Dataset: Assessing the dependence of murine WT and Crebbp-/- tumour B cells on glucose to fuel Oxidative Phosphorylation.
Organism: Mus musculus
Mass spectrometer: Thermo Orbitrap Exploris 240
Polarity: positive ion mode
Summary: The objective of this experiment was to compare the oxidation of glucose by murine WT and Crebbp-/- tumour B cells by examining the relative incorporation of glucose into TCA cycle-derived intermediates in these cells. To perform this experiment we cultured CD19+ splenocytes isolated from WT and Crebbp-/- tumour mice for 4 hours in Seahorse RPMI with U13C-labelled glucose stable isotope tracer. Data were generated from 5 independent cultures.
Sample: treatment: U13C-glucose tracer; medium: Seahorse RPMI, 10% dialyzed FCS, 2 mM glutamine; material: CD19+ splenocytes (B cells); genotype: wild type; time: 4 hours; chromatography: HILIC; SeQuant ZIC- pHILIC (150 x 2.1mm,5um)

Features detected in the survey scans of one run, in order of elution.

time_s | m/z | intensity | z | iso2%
974 | 395.999 | 4.6e4 | - | -
975 | 362.898 | 6.0e4 | - | -
978 | 194.118 | 1.1e6 | - | -
978 | 97.991 | 2.7e5 | - | -
980 | 102.055 | 3.0e5 | - | -
980 | 92.071 | 5.2e4 | - | -
981 | 212.088 | 3.0e5 | - | -
981 | 212.054 | 4.8e4 | - | -
982 | 95.061 | 9.3e5 | - | -
982 | 340.123 | 4.9e4 | - | -
984 | 194.118 | 1.1e6 | - | -
984 | 137.984 | 6.7e4 | - | -
985 | 263.146 | 1.2e5 | - | -
985 | 374.904 | 1.0e5 | - | -
985 | 120.972 | 5.1e4 | - | -
985 | 550.709 | 4.4e4 | - | -
989 | 339.621 | 1.5e5 | - | -
989 | 136.950 | 6.2e4 | - | -
990 | 95.061 | 8.9e5 | - | -
990 | 354.036 | 7.1e4 | - | -
990 | 235.077 | 5.0e4 | - | -
991 | 296.926 | 1.2e5 | - | -
992 | 212.082 | 8.3e4 | - | -
993 | 212.052 | 5.8e4 | - | -
994 | 397.184 | 4.2e5 | - | -
994 | 252.049 | 6.2e4 | - | -
994 | 583.277 | 5.6e4 | - | -
995 | 118.086 | 6.1e5 | - | -
996 | 186.124 | 3.1e5 | - | -
996 | 102.055 | 2.7e5 | - | -
997 | 710.078 | 5.0e4 | - | -
1000 | 139.018 | 1.7e5 | - | -
1000 | 446.169 | 1.7e5 | - | -
1000 | 608.272 | 5.2e4 | - | -
1001 | 118.086 | 5.6e5 | - | -
1001 | 502.728 | 1.8e5 | 1 | -
1003 | 95.061 | 8.7e5 | - | -
1003 | 327.008 | 5.7e4 | - | -
1004 | 601.288 | 7.1e4 | - | -
1005 | 289.139 | 4.6e4 | - | -
1006 | 118.086 | 5.5e5 | - | -
1006 | 276.196 | 4.0e5 | 1 | -
1007 | 445.667 | 5.3e4 | - | -
1009 | 236.081 | 5.0e4 | - | -
1010 | 578.274 | 5.9e4 | - | -
1011 | 179.064 | 4.6e4 | - | -
1012 | 503.230 | 8.6e4 | - | -
1013 | 194.118 | 1.0e6 | - | -
1013 | 212.089 | 3.2e5 | - | -
1013 | 397.686 | 1.6e5 | - | -
1013 | 175.133 | 6.3e4 | - | -
1014 | 162.929 | 1.6e5 | - | -
1017 | 212.105 | 1.6e5 | - | -
1019 | 95.061 | 9.4e5 | - | -
1019 | 215.094 | 1.9e5 | - | -
1019 | 407.187 | 5.6e4 | - | -
1020 | 118.086 | 5.8e5 | - | -
1020 | 212.052 | 5.7e4 | - | -
1021 | 242.158 | 5.9e4 | - | -
1022 | 445.165 | 1.1e6 | - | -
1022 | 600.284 | 2.6e5 | - | -
1022 | 212.137 | 7.2e4 | - | -
1023 | 406.691 | 3.6e5 | - | -
1023 | 212.090 | 2.9e5 | - | -
1026 | 155.982 | 4.5e4 | - | -
1027 | 217.950 | 5.4e4 | - | -
1027 | 236.897 | 4.3e4 | - | -
1028 | 512.235 | 1.4e5 | - | -
1028 | 447.161 | 1.0e5 | - | -
1028 | 175.133 | 4.9e4 | - | -
1028 | 658.249 | 4.6e4 | - | -
1029 | 95.061 | 8.4e5 | - | -
1030 | 582.273 | 1.8e5 | - | -
1031 | 301.648 | 4.3e4 | - | -
1032 | 118.086 | 5.6e5 | - | -
1032 | 407.192 | 9.3e4 | - | -
1032 | 120.066 | 5.7e4 | - | -
1033 | 100.077 | 1.9e5 | - | -
1033 | 175.133 | 5.7e4 | - | -
1034 | 212.090 | 3.7e5 | - | -
1035 | 656.253 | 3.5e5 | 1 | -
1035 | 100.039 | 5.0e4 | - | -
1036 | 511.733 | 2.7e5 | - | -
1036 | 198.001 | 9.8e4 | - | -
1037 | 212.138 | 7.5e4 | - | -
1038 | 101.079 | 4.0e5 | - | -
1038 | 323.175 | 7.8e4 | - | -
1038 | 219.983 | 5.6e4 | - | -
1039 | 273.960 | 1.3e5 | - | -
1039 | 212.109 | 6.9e4 | - | -
1041 | 315.159 | 2.1e5 | - | -
1041 | 195.088 | 1.2e5 | - | -
1041 | 252.049 | 5.4e4 | - | -
1042 | 101.079 | 3.7e5 | - | -
1042 | 186.124 | 2.8e5 | - | -
1042 | 198.124 | 8.3e4 | - | -
1043 | 88.076 | 1.6e5 | - | -
1044 | 118.086 | 5.3e5 | - | -
1044 | 274.944 | 7.4e4 | - | -
1044 | 257.153 | 6.4e4 | - | -
1044 | 126.055 | 5.5e4 | - | -
1046 | 212.114 | 4.3e4 | - | -
1047 | 311.945 | 4.6e4 | - | -
1048 | 197.017 | 1.1e5 | - | -
1048 | 188.092 | 4.8e4 | - | -
1049 | 95.061 | 8.7e5 | - | -
1049 | 423.183 | 7.0e5 | 1 | 10
1049 | 118.086 | 6.3e5 | - | -
1049 | 212.088 | 4.2e5 | - | -
1049 | 270.148 | 5.9e4 | - | -
1051 | 215.094 | 2.2e5 | - | -
1051 | 96.957 | 1.4e5 | - | -
1051 | 216.066 | 8.8e4 | - | -
1052 | 261.160 | 5.0e4 | - | -
1053 | 194.118 | 1.1e6 | - | -
1053 | 118.086 | 5.8e5 | - | -
1054 | 102.055 | 3.5e5 | - | -
1054 | 123.040 | 2.0e5 | 1 | -
1054 | 616.288 | 4.4e4 | - | -
1056 | 291.640 | 5.2e5 | 2 | -
1056 | 212.089 | 4.1e5 | - | -
1056 | 212.138 | 7.6e4 | - | -
1056 | 175.133 | 5.8e4 | - | -
1056 | 252.049 | 4.5e4 | - | -
1058 | 214.099 | 4.7e5 | - | -
1058 | 215.094 | 2.0e5 | - | -
1059 | 343.165 | 7.4e4 | - | -
1060 | 194.118 | 9.3e5 | - | -
1060 | 203.081 | 2.5e5 | - | -
1061 | 233.968 | 9.0e4 | - | -
1061 | 212.053 | 7.5e4 | - | -
1062 | 382.201 | 1.6e5 | - | -
1063 | 351.938 | 1.0e5 | - | -
1064 | 212.109 | 8.0e4 | - | -
1064 | 297.960 | 8.0e4 | - | -
1064 | 143.040 | 6.7e4 | - | -
1064 | 394.189 | 4.5e4 | - | -
1065 | 112.087 | 1.1e6 | - | -
1065 | 194.118 | 1.0e6 | - | -
1065 | 212.104 | 2.1e5 | - | -
1065 | 212.051 | 7.0e4 | - | -
1066 | 212.088 | 4.3e5 | - | -
1067 | 213.095 | 4.6e5 | - | -
1067 | 216.095 | 4.7e4 | - | -
1068 | 219.971 | 6.3e4 | - | -
1069 | 196.080 | 7.2e4 | - | -
1070 | 212.107 | 8.2e4 | - | -
1070 | 212.112 | 6.4e4 | - | -
1072 | 212.080 | 7.6e4 | - | -
1072 | 218.984 | 5.4e4 | - | -
1076 | 256.984 | 6.4e4 | - | -
1077 | 112.087 | 1.1e6 | - | -
1077 | 118.086 | 5.6e5 | - | -
1077 | 215.094 | 2.2e5 | - | -
1077 | 212.082 | 9.9e4 | - | -
1077 | 428.276 | 5.6e4 | - | -
1077 | 130.086 | 4.8e4 | - | -
1078 | 273.139 | 7.0e4 | - | -
1079 | 215.103 | 5.5e4 | - | -
1079 | 252.049 | 4.3e4 | - | -
1080 | 294.056 | 4.4e4 | - | -
1081 | 212.089 | 4.2e5 | - | -
1081 | 100.077 | 1.8e5 | - | -
1082 | 98.071 | 3.0e5 | - | -
1082 | 103.087 | 6.8e4 | - | -
1083 | 95.061 | 7.5e5 | - | -
1083 | 212.137 | 7.7e4 | - | -
1084 | 253.133 | 4.6e4 | - | -
1086 | 118.086 | 5.0e5 | - | -
1086 | 482.231 | 6.6e4 | - | -
1088 | 202.107 | 4.5e4 | - | -
1089 | 112.087 | 8.5e5 | - | -
1091 | 118.086 | 5.0e5 | - | -
1091 | 174.001 | 7.2e4 | - | -
1092 | 194.118 | 9.6e5 | - | -
1092 | 175.133 | 6.5e4 | - | -
1092 | 257.968 | 5.0e4 | - | -
1093 | 122.006 | 6.9e4 | - | -
1096 | 118.086 | 5.2e5 | - | -
1096 | 101.079 | 4.0e5 | - | -
1097 | 462.147 | 8.7e4 | 1 | -
1098 | 215.094 | 2.2e5 | - | -
1099 | 212.089 | 3.9e5 | - | -
1101 | 300.645 | 4.8e5 | - | -
1101 | 212.081 | 6.5e4 | - | -
1102 | 194.118 | 9.3e5 | - | -
1103 | 213.092 | 1.7e5 | - | -
1104 | 118.086 | 5.2e5 | - | -
1104 | 274.994 | 8.1e4 | - | -
1105 | 144.066 | 4.3e4 | - | -
1106 | 97.991 | 3.6e5 | - | -
1106 | 212.076 | 5.2e4 | - | -
1108 | 194.118 | 8.4e5 | - | -
1108 | 212.089 | 4.1e5 | - | -
1108 | 139.018 | 1.8e5 | - | -
1108 | 212.053 | 7.9e4 | - | -
1109 | 175.133 | 5.5e4 | - | -
1110 | 226.993 | 2.7e5 | - | -
1111 | 118.086 | 4.4e5 | - | -
1113 | 95.061 | 6.0e5 | - | -
1113 | 212.053 | 6.7e4 | - | -
1113 | 196.967 | 4.4e4 | - | -
1115 | 407.193 | 8.7e4 | - | -
1115 | 155.990 | 5.4e4 | - | -
1116 | 102.055 | 4.1e5 | - | -
1116 | 301.147 | 1.5e5 | - | -
1117 | 250.994 | 7.3e4 | - | -
1118 | 90.091 | 3.6e5 | - | -
1118 | 346.982 | 5.6e4 | - | -
1120 | 84.044 | 7.4e4 | - | -
1121 | 100.074 | 7.3e4 | - | -
1124 | 212.138 | 6.6e4 | - | -
1125 | 95.061 | 4.9e5 | - | -
1126 | 194.118 | 7.4e5 | - | -
1128 | 95.061 | 4.7e5 | - | -
1128 | 119.040 | 1.3e5 | - | -
1129 | 94.065 | 6.7e4 | - | -
1132 | 101.079 | 3.6e5 | - | -
1132 | 123.040 | 2.2e5 | - | -
1133 | 112.087 | 5.7e5 | - | -
1134 | 118.086 | 3.4e5 | - | -
1135 | 250.042 | 5.2e4 | - | -
1141 | 95.061 | 4.9e5 | - | -
1141 | 280.121 | 1.3e5 | - | -
1142 | 290.035 | 1.7e5 | 1 | -
1142 | 274.057 | 8.3e4 | - | -
1143 | 96.957 | 1.3e5 | - | -
1145 | 214.102 | 9.2e4 | - | -
1145 | 251.054 | 7.8e4 | - | -
1145 | 407.193 | 4.9e4 | - | -
1145 | 402.250 | 4.5e4 | - | -
1146 | 95.061 | 8.8e5 | - | -
1146 | 291.069 | 1.5e5 | - | -
1146 | 502.728 | 1.2e5 | - | -
1146 | 461.139 | 1.1e5 | - | -
1146 | 252.049 | 7.3e4 | - | -
1147 | 212.090 | 3.7e5 | - | -
1147 | 512.235 | 9.2e4 | 2 | -
1147 | 212.052 | 6.7e4 | - | -
1147 | 284.197 | 5.3e4 | - | -
1147 | 234.918 | 5.2e4 | - | -
1147 | 141.091 | 4.8e4 | - | -
1147 | 113.060 | 4.3e4 | - | -
1148 | 215.094 | 1.6e5 | - | -
1148 | 275.091 | 9.0e4 | - | -
1148 | 545.999 | 7.9e4 | - | -
1148 | 229.180 | 7.8e4 | - | -
1148 | 123.055 | 4.9e4 | - | -
1149 | 445.165 | 9.7e5 | 1 | 9
1149 | 118.086 | 4.1e5 | - | -
1149 | 339.621 | 1.3e5 | - | -
1149 | 356.006 | 1.1e5 | - | -
1149 | 212.108 | 9.5e4 | - | -
1149 | 235.077 | 6.1e4 | - | -
1149 | 212.138 | 6.1e4 | - | -
1149 | 584.474 | 5.7e4 | - | -
1149 | 503.230 | 5.0e4 | - | -
1150 | 194.118 | 8.7e5 | - | -
1150 | 656.253 | 9.6e4 | - | -
1150 | 168.946 | 5.8e4 | - | -
1151 | 366.211 | 1.3e5 | - | -
1151 | 616.288 | 9.2e4 | - | -
1151 | 265.216 | 5.5e4 | - | -
1152 | 353.207 | 3.3e5 | - | -
1152 | 98.071 | 2.9e5 | - | -
1152 | 394.353 | 2.8e5 | - | -
1152 | 241.216 | 1.9e5 | - | -
1152 | 199.169 | 1.4e5 | - | -
1152 | 283.263 | 1.4e5 | - | -
1152 | 496.421 | 1.4e5 | 1 | -
1152 | 236.201 | 1.3e5 | - | -
1152 | 103.087 | 1.2e5 | - | -
1152 | 314.269 | 1.1e5 | - | -
1152 | 424.363 | 1.1e5 | - | -
1152 | 423.249 | 1.1e5 | - | -
1152 | 304.248 | 9.6e4 | - | -
1152 | 329.211 | 9.5e4 | - | -
1152 | 420.332 | 8.8e4 | - | -
1152 | 335.158 | 7.9e4 | - | -
1152 | 281.248 | 7.8e4 | - | -
1152 | 258.206 | 7.5e4 | - | -
1152 | 237.185 | 7.5e4 | - | -
1152 | 308.197 | 7.4e4 | - | -
1152 | 249.185 | 7.4e4 | - | -
1152 | 325.310 | 7.2e4 | - | -
1152 | 227.128 | 6.6e4 | - | -
1152 | 285.243 | 6.3e4 | - | -
1152 | 300.253 | 6.3e4 | - | -
1152 | 293.222 | 6.2e4 | - | -
1152 | 228.232 | 6.2e4 | - | -
1152 | 370.332 | 6.0e4 | - | -
1152 | 556.442 | 5.6e4 | - | -
1152 | 492.324 | 5.2e4 | - | -
1152 | 183.174 | 4.8e4 | - | -
1153 | 327.008 | 7.3e5 | 1 | 94
1153 | 401.248 | 3.4e5 | - | -
1153 | 336.326 | 3.4e5 | 1 | -
1153 | 331.002 | 2.3e5 | - | -
1153 | 343.154 | 2.3e5 | 1 | -
1153 | 220.133 | 2.1e5 | - | -
1153 | 269.248 | 2.0e5 | - | -
1153 | 255.232 | 1.9e5 | - | -
1153 | 328.202 | 1.9e5 | - | -
1153 | 298.274 | 1.8e5 | - | -
1153 | 211.169 | 1.7e5 | - | -
1153 | 256.059 | 1.7e5 | - | -
1153 | 149.023 | 1.5e5 | - | -
1153 | 278.212 | 1.5e5 | - | -
1153 | 227.200 | 1.4e5 | - | -
1153 | 408.369 | 1.4e5 | - | -
1153 | 165.147 | 1.3e5 | - | -
1153 | 283.227 | 1.2e5 | - | -
1153 | 257.165 | 1.2e5 | - | -
1153 | 243.207 | 1.2e5 | - | -
1153 | 213.185 | 1.2e5 | - | -
1153 | 388.342 | 1.2e5 | - | -
1153 | 311.294 | 9.6e4 | - | -
1153 | 200.165 | 9.6e4 | - | -
1153 | 614.484 | 9.5e4 | - | -
1153 | 428.276 | 9.4e4 | - | -
1153 | 468.390 | 9.3e4 | - | -
1153 | 239.200 | 9.2e4 | - | -
1153 | 216.196 | 8.7e4 | - | -
1153 | 330.218 | 8.5e4 | - | -
1153 | 421.233 | 7.6e4 | - | -
1153 | 290.269 | 7.1e4 | - | -
1153 | 151.097 | 7.0e4 | - | -
1153 | 311.164 | 7.0e4 | - | -
1153 | 258.243 | 6.5e4 | - | -
1153 | 301.180 | 6.2e4 | - | -
1153 | 339.264 | 6.1e4 | - | -
1153 | 277.155 | 6.0e4 | - | -
1153 | 399.108 | 5.8e4 | - | -
1153 | 251.000 | 5.7e4 | - | -
1153 | 177.055 | 5.6e4 | - | -
1153 | 107.070 | 5.4e4 | - | -
1153 | 257.211 | 5.3e4 | - | -
1153 | 320.165 | 5.2e4 | - | -
1153 | 197.190 | 5.1e4 | - | -
1153 | 644.495 | 5.1e4 | - | -
1153 | 389.112 | 4.9e4 | - | -
1153 | 338.267 | 4.9e4 | - | -
1153 | 375.938 | 4.7e4 | - | -
1153 | 281.211 | 4.7e4 | - | -
1153 | 189.139 | 4.5e4 | - | -
1153 | 287.201 | 4.5e4 | - | -
1154 | 365.207 | 5.7e5 | - | -
1154 | 279.159 | 3.9e5 | 1 | 9
1154 | 425.363 | 3.5e5 | 1 | -
1154 | 419.316 | 3.2e5 | 1 | -
1154 | 371.316 | 3.1e5 | 1 | -
1154 | 611.185 | 2.6e5 | 1 | 25
1154 | 372.347 | 2.3e5 | 1 | -
1154 | 250.178 | 2.3e5 | - | -
1154 | 438.379 | 2.3e5 | 1 | -
1154 | 163.075 | 2.2e5 | - | -
1154 | 332.149 | 2.1e5 | 1 | -
1154 | 256.227 | 1.9e5 | - | -
1154 | 482.405 | 1.8e5 | 1 | -
1154 | 360.181 | 1.8e5 | - | -
1154 | 316.188 | 1.7e5 | - | -
1154 | 421.174 | 1.6e5 | - | -
1154 | 243.149 | 1.6e5 | - | -
1154 | 452.395 | 1.4e5 | - | -
1154 | 526.432 | 1.4e5 | - | -
1154 | 261.160 | 1.4e5 | - | -
1154 | 297.279 | 1.3e5 | - | -
1154 | 313.191 | 1.3e5 | - | -
1154 | 364.342 | 1.3e5 | - | -
1154 | 284.295 | 1.3e5 | - | -
1154 | 570.458 | 1.2e5 | - | -
1154 | 447.346 | 1.2e5 | 1 | -
1154 | 280.263 | 1.1e5 | - | -
1154 | 540.447 | 1.1e5 | - | -
1154 | 288.253 | 1.0e5 | - | -
1154 | 267.232 | 1.0e5 | - | -
1154 | 380.337 | 1.0e5 | - | -
1154 | 340.357 | 9.5e4 | - | -
1154 | 272.222 | 9.3e4 | - | -
1154 | 253.216 | 9.2e4 | - | -
1154 | 225.185 | 9.0e4 | - | -
1154 | 223.169 | 8.7e4 | - | -
1154 | 663.454 | 8.2e4 | - | -
1154 | 336.311 | 8.0e4 | - | -
1154 | 272.258 | 8.0e4 | - | -
1154 | 311.258 | 7.9e4 | - | -
1154 | 306.300 | 7.7e4 | - | -
1154 | 330.264 | 7.7e4 | - | -
1154 | 242.211 | 7.6e4 | - | -
1154 | 512.416 | 6.9e4 | - | -
1154 | 283.165 | 6.7e4 | - | -
1154 | 282.279 | 6.6e4 | - | -
1154 | 271.227 | 6.2e4 | - | -
1154 | 314.305 | 5.9e4 | - | -
1154 | 334.310 | 5.4e4 | - | -
1154 | 195.123 | 5.3e4 | - | -
1154 | 333.300 | 5.2e4 | - | -
1154 | 426.189 | 5.2e4 | - | -
1154 | 238.180 | 5.0e4 | - | -
1154 | 198.185 | 4.7e4 | - | -
